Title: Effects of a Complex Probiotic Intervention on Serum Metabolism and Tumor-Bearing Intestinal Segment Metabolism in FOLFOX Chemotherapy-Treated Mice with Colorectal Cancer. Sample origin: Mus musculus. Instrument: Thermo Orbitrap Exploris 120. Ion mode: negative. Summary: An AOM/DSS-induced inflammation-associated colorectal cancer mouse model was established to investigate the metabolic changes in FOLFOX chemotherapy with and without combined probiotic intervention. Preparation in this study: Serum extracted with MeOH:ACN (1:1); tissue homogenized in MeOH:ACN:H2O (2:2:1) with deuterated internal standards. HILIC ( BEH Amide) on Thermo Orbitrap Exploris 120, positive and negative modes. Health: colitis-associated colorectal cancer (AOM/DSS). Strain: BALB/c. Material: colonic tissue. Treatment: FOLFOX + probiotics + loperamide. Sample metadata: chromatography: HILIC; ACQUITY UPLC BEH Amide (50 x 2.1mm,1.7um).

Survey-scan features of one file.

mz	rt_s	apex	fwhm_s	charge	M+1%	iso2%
649.123	12	1.3e6	3	-	-	-
317.138	12	7.6e5	3	-	-	-
261.056	12	4.0e5	2	-	-	-
201.022	13	1.4e6	3	-	-	-
505.334	13	1.3e6	2	-	-	-
468.300	13	1.3e6	2	-	-	-
381.027	13	1.2e6	5	-	-	-
547.305	13	1.2e6	3	-	-	-
215.001	13	1.1e6	3	-	-	-
549.284	13	1.0e6	2	-	-	-
215.072	13	8.4e5	2	-	-	-
378.155	13	8.4e5	3	-	-	-
563.279	13	7.3e5	3	-	-	-
285.115	13	2.6e5	3	-	-	-
189.055	14	1.6e6	3	-	-	-
115.021	14	1.4e6	2	-	-	-
397.225	14	1.4e6	4	-	-	-
183.004	14	1.0e6	4	-	-	-
425.256	14	8.6e5	3	-	-	-
353.213	14	7.5e5	4	-	-	-
279.126	14	6.3e5	4	-	-	-
323.167	15	1.4e6	4	-	-	-
349.001	15	1.2e6	3	-	-	-
410.160	15	1.1e6	2	-	-	-
396.144	15	9.1e5	2	-	-	-
252.072	15	8.3e5	4	-	-	-
426.133	15	8.3e5	2	-	-	-
250.144	15	8.0e5	2	-	-	-
372.998	15	7.4e5	3	-	-	-
188.001	15	7.1e5	3	-	-	-
435.994	15	3.9e5	3	-	-	-
451.967	15	3.7e5	2	-	-	-
509.329	15	2.6e5	3	-	-	-
388.972	15	1.0e6	3	-	-	-
217.017	16	1.5e6	4	-	-	-
236.095	16	1.4e6	3	-	-	-
233.154	16	1.3e6	3	-	-	-
323.152	16	1.1e6	3	-	-	-
275.167	16	8.6e5	3	-	-	-
75.008	17	1.3e6	5	-	-	-
